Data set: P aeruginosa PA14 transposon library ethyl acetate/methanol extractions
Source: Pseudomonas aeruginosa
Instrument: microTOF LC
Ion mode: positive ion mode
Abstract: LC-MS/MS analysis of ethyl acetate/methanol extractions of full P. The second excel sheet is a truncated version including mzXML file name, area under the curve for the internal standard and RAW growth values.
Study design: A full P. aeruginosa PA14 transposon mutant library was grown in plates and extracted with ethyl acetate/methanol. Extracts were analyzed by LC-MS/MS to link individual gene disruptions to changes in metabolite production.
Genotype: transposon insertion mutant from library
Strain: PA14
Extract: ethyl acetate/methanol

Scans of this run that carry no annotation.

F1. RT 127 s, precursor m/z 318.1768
vs, over 70%:
300.171
s, 30 to 70%:
227.118,102.092,84.081
m, 10 to 30%:
302.176,301.177,256.109,255.117,244.163,217.126,203.116,198.131,185.110,153.105,147.114,136.064,135.084,132.078,130.067,84.045
w, up to 10%:
263.134,243.120,229.125,209.099,204.115,202.108,199.092,181.094,177.090,151.065,148.080,134.093,125.068,110.079,103.059,70.068

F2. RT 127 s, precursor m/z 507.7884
vs, over 70%:
363.177,217.119
s, 30 to 70%:
474.213,345.173,314.173
m, 10 to 30%:
476.263,473.216,448.270,446.220,445.226,346.156,342.185,339.208,337.177,329.180,328.690,328.182,318.156,302.165,283.114,266.126,264.138,237.122,226.127,222.250,199.110,195.107,191.085,126.054,110.074,101.068,70.066
w, up to 10%:
286.152,272.139,209.090,169.132

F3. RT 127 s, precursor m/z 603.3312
vs, over 70%:
244.131
m, 10 to 30%:
245.133,197.128,169.134
w, up to 10%:
545.454,504.250,489.237,458.244,457.247,408.206,407.193,372.207,360.194,358.171,346.127,342.183,327.173,294.181,261.125,246.139,234.136,233.129,229.134,228.103,227.103,207.104,198.131,171.136,170.136,153.859,148.079,147.077,136.075,130.052,116.076,70.067

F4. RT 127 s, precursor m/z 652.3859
vs, over 70%:
314.173
m, 10 to 30%:
634.357,339.204,322.181,315.177,217.120,208.109
w, up to 10%:
636.358,635.361,600.018,540.552,436.243,427.253,419.232,393.245,391.241,340.200,321.193,316.179,294.182,276.182,270.149,253.119,226.116,218.121,211.145,210.119,207.097,198.123,195.111,192.113,184.157,183.147,181.094,180.114,83.062

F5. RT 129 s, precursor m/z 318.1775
vs, over 70%:
300.171
s, 30 to 70%:
227.120
m, 10 to 30%:
301.169,255.117,244.167,228.119,217.128,181.097,154.105,153.101,147.115,136.078,125.071,120.082,102.090,70.064
w, up to 10%:
260.052,250.147,243.110,226.153,199.119,185.110,176.116,173.132,159.098,132.078,130.069,129.107,128.109,124.080,123.118,115.045,101.108,86.065,84.084,81.075

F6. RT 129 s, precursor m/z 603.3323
vs, over 70%:
244.131
m, 10 to 30%:
245.133,197.129
w, up to 10%:
554.272,505.250,504.249,489.235,409.191,408.198,407.191,390.167,360.197,344.184,342.172,326.171,314.182,263.136,261.127,246.136,234.129,233.129,231.105,227.107,217.119,209.096,203.104,169.133,155.994,149.082,147.079,137.077,136.076,101.069,70.065

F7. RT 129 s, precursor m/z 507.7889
vs, over 70%:
217.120
s, 30 to 70%:
314.170
m, 10 to 30%:
474.223,473.232,363.181,346.157,345.172,266.125,237.116,209.089,191.091,110.073
w, up to 10%:
491.225,475.225,457.266,446.226,363.676,347.151,339.205,328.182,327.148,318.162,315.175,300.139,286.155,249.094,235.119,223.124,219.125,213.128,206.091,199.114,181.101,116.072,101.073,70.068

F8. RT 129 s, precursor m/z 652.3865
vs, over 70%:
314.173
m, 10 to 30%:
634.352,339.206,322.176,315.174,217.118,208.109
w, up to 10%:
636.193,458.220,437.268,436.255,428.255,427.263,419.223,373.183,340.201,323.177,321.192,316.176,305.895,296.170,295.183,294.181,280.194,276.171,275.195,270.149,226.125,213.126,211.145,209.089,207.100,198.122,183.149,181.098,163.086

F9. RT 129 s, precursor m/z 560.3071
vs, over 70%:
217.119
s, 30 to 70%:
231.099,203.103
w, up to 10%:
543.297,346.170,344.180,330.208,327.172,316.974,312.185,287.188,273.143,272.122,267.120,245.115,244.135,243.130,232.097,227.108,219.125,218.123,204.106,200.110,199.105,185.091,171.111,170.045,169.097,168.067,140.072,130.057,110.065,98.061,87.106,86.096,70.062

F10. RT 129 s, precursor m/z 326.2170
vs, over 70%:
229.154
s, 30 to 70%:
183.151,70.068
m, 10 to 30%:
322.181,276.179,230.158,215.140,208.106,184.148,180.114,175.052,165.134,146.029,116.070,84.040
w, up to 10%:
273.133,270.170,248.175,244.138,225.090,223.115,219.125,213.124,211.150,198.113,197.124,191.036,190.022,172.037,165.086,164.105,138.041,137.002,136.064,102.058,100.072

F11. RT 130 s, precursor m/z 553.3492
vs, over 70%:
244.130
s, 30 to 70%:
212.106,211.146
m, 10 to 30%:
245.131,213.115,183.150,147.078
w, up to 10%:
533.771,499.213,423.261,401.249,360.232,359.181,355.169,343.199,328.139,327.165,325.198,310.209,282.221,277.129,266.152,240.131,229.157,227.104,204.945,203.093,197.128,196.064,168.089,167.079,130.047,126.057,116.070,99.092,70.066

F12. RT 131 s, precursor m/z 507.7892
vs, over 70%:
363.175,314.170,266.125,217.117
s, 30 to 70%:
474.209,473.221,346.155,345.162,191.081,155.092,110.073
m, 10 to 30%:
476.252,446.219,364.189,343.187,337.190,328.680,328.183,327.153,322.170,315.172,300.140,263.134,249.097,248.104,237.114,235.121,218.127,208.107,207.119,195.117,181.098,180.110,159.089,84.040,70.066

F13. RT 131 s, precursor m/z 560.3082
vs, over 70%:
217.118
s, 30 to 70%:
231.098
m, 10 to 30%:
203.103
w, up to 10%:
471.204,351.200,350.211,344.960,330.203,316.148,296.174,296.064,286.157,246.116,245.120,244.127,242.106,232.102,219.111,218.122,217.032,211.150,204.111,199.105,196.055,185.088,169.102,168.063,159.085,158.075,156.073,141.098,140.068,130.046,86.096,84.081,70.065

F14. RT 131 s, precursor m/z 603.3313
vs, over 70%:
244.129
m, 10 to 30%:
360.194,339.196,261.125,245.129,234.138,233.134,227.116,197.130,148.072,147.075
w, up to 10%:
511.189,489.241,475.851,461.242,441.239,407.184,373.219,366.184,363.178,362.164,357.214,327.173,326.181,325.186,314.188,294.191,217.115,215.161,201.121,183.117,173.126,170.040,169.137,136.074,119.048

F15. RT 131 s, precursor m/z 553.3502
vs, over 70%:
244.129
m, 10 to 30%:
245.134,211.144,183.146,147.076
w, up to 10%:
470.692,461.336,459.120,440.255,438.916,422.277,393.396,366.672,361.128,359.192,344.179,343.199,325.195,313.093,311.216,310.211,309.144,280.172,272.132,231.106,230.110,229.147,227.100,213.105,212.107,197.130,195.104,169.131,167.082,165.135,84.046

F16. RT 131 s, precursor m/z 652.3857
vs, over 70%:
314.171
s, 30 to 70%:
217.118
m, 10 to 30%:
339.200,315.174,208.105
w, up to 10%:
635.353,634.362,616.349,436.253,419.226,383.098,372.111,323.171,322.175,321.194,297.173,296.150,294.082,276.165,275.201,259.096,244.135,241.076,227.124,218.119,213.096,211.141,211.057,209.112,199.117,195.101,183.153,180.110,167.115,152.109,86.098

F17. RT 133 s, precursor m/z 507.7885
vs, over 70%:
217.118
s, 30 to 70%:
314.170
m, 10 to 30%:
491.234,475.242,474.210,473.222,446.226,363.178,346.153,345.164,343.671,286.146,267.114,266.123,264.127,237.114,235.115,218.121,213.130,208.111,201.103,191.084,181.105,155.097,110.073,70.063
w, up to 10%:
362.179,339.201,328.168,319.669,284.133,252.146,199.141,167.112,166.062,120.081

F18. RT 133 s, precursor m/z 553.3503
vs, over 70%:
244.129
m, 10 to 30%:
245.130,211.144,183.148
w, up to 10%:
445.134,440.256,407.269,364.369,346.181,344.203,343.193,310.212,292.202,291.149,272.164,241.151,229.157,227.101,226.127,213.120,212.139,197.127,195.081,169.134,147.075,130.053,126.051,112.114,98.061,70.065

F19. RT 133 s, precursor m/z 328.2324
vs, over 70%:
215.138
s, 30 to 70%:
229.156
m, 10 to 30%:
183.147,70.066
w, up to 10%:
322.186,319.145,292.129,286.276,258.051,244.124,240.097,236.104,230.158,224.020,217.152,216.139,213.114,212.087,211.142,208.108,197.136,190.007,184.150,181.103,177.107,176.124,169.123,160.031,128.080,120.060,110.072,94.063,86.092,84.046,83.085,81.070

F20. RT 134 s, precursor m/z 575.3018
vs, over 70%:
217.132
s, 30 to 70%:
428.215,331.165
m, 10 to 30%:
530.306,447.266,429.214,417.198,410.184,350.206,325.163,323.166,312.147,280.172,263.103,246.123,245.127,244.133,235.116,234.104,216.098,202.107,197.118,168.130,167.119,120.083,116.069,102.052
w, up to 10%:
399.195,342.190,309.663,292.205,253.088,227.117,218.135,212.138,175.085

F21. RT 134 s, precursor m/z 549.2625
vs, over 70%:
244.130
m, 10 to 30%:
310.206,229.152,227.072,211.143,183.151,181.099
w, up to 10%:
483.174,449.156,414.157,403.127,387.176,378.111,351.124,302.116,278.095,261.109,258.123,245.128,241.083,233.136,230.147,226.067,213.088,197.098,187.101,184.105,180.114,169.135,167.082,160.169,159.073,149.082,136.071,102.052,85.042

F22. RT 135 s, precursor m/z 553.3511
vs, over 70%:
244.131
m, 10 to 30%:
211.144,183.149,147.077
w, up to 10%:
343.197,310.213,292.202,245.133,227.103,212.140,197.125,169.132,130.049,86.097,70.064

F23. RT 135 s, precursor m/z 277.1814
vs, over 70%:
211.143,183.147,169.133
s, 30 to 70%:
130.048,70.066
m, 10 to 30%:
264.200,244.128,227.109,195.144,184.148,147.076,98.061,86.096,84.044
w, up to 10%:
241.155,215.137,213.146,212.144,209.007,194.133,193.112,180.117,176.057,175.119,167.152,151.057,137.073,132.056,131.055,120.086,116.069,109.077,102.052,97.072,87.100,71.069

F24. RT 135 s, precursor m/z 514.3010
vs, over 70%:
415.218,284.125
s, 30 to 70%:
197.129,155.081
m, 10 to 30%:
416.219,397.197,383.187,318.161,256.131,254.145,243.135,187.075,169.132,159.074,127.085
w, up to 10%:
419.186,401.196,398.215,355.202,302.133,286.133,280.161,261.146,244.129,233.088,229.158,226.115,197.065,193.147,185.096,181.108,156.086,154.041,137.069,102.052,70.063

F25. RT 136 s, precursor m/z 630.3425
vs, over 70%:
244.129
m, 10 to 30%:
387.202,245.132,240.135,147.077
w, up to 10%:
628.355,484.257,421.715,392.209,391.200,369.187,355.205,341.194,338.656,337.191,314.189,300.158,292.194,290.128,270.055,243.129,231.194,230.110,228.113,227.103,222.120,202.107,201.103,185.123,183.146,148.080,130.052,129.099,121.080,120.086,86.092

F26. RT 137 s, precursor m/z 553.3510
vs, over 70%:
244.130
m, 10 to 30%:
245.132,211.144,183.149,147.076
w, up to 10%:
441.256,440.248,408.265,407.260,343.195,310.212,292.205,282.220,246.133,229.156,228.112,227.101,212.138,197.131,184.145,169.134,148.077,130.052,101.069,70.066

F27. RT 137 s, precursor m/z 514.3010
vs, over 70%:
415.217,284.123,155.081
s, 30 to 70%:
243.133,197.129
m, 10 to 30%:
416.219,397.213,383.182,369.203,318.166,302.141,285.124,261.135,256.128,254.150,229.153,187.070,169.133
w, up to 10%:
468.290,417.216,355.204,324.114,300.158,286.135,281.122,244.151,226.125,214.124,189.076,185.092,181.099,159.079,156.081,127.082,98.061,70.062

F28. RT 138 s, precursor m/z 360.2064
vs, over 70%:
229.155
m, 10 to 30%:
217.135,86.098,70.066
w, up to 10%:
343.199,342.196,321.164,312.192,277.086,263.132,260.154,248.109,246.130,237.232,230.157,212.133,211.141,201.103,199.110,195.110,188.061,186.117,183.152,182.138,182.044,177.888,169.098,158.094,130.086,116.064,115.021,104.057

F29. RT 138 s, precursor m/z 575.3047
vs, over 70%:
428.212,217.133
s, 30 to 70%:
429.217,331.159,245.128,226.118,216.099,120.080
m, 10 to 30%:
575.307,558.261,442.235,332.149,325.174,246.135,234.107,198.122,115.083
w, up to 10%:
355.673,342.184,341.180,328.227,323.172,314.138,308.150,251.145,233.133,227.115,218.128,214.080,203.136,201.139,186.091,185.057,144.081,86.092,70.067

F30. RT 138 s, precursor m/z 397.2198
vs, over 70%:
229.154
m, 10 to 30%:
266.124,217.119,184.148,183.147,143.122,86.098
w, up to 10%:
345.162,322.175,302.149,290.019,281.101,276.185,268.120,265.154,264.138,258.112,250.086,249.102,244.124,235.126,233.097,225.166,219.077,211.151,209.062,207.122,187.118,183.077,181.090,176.029,159.089,128.094,115.089,110.071,72.088
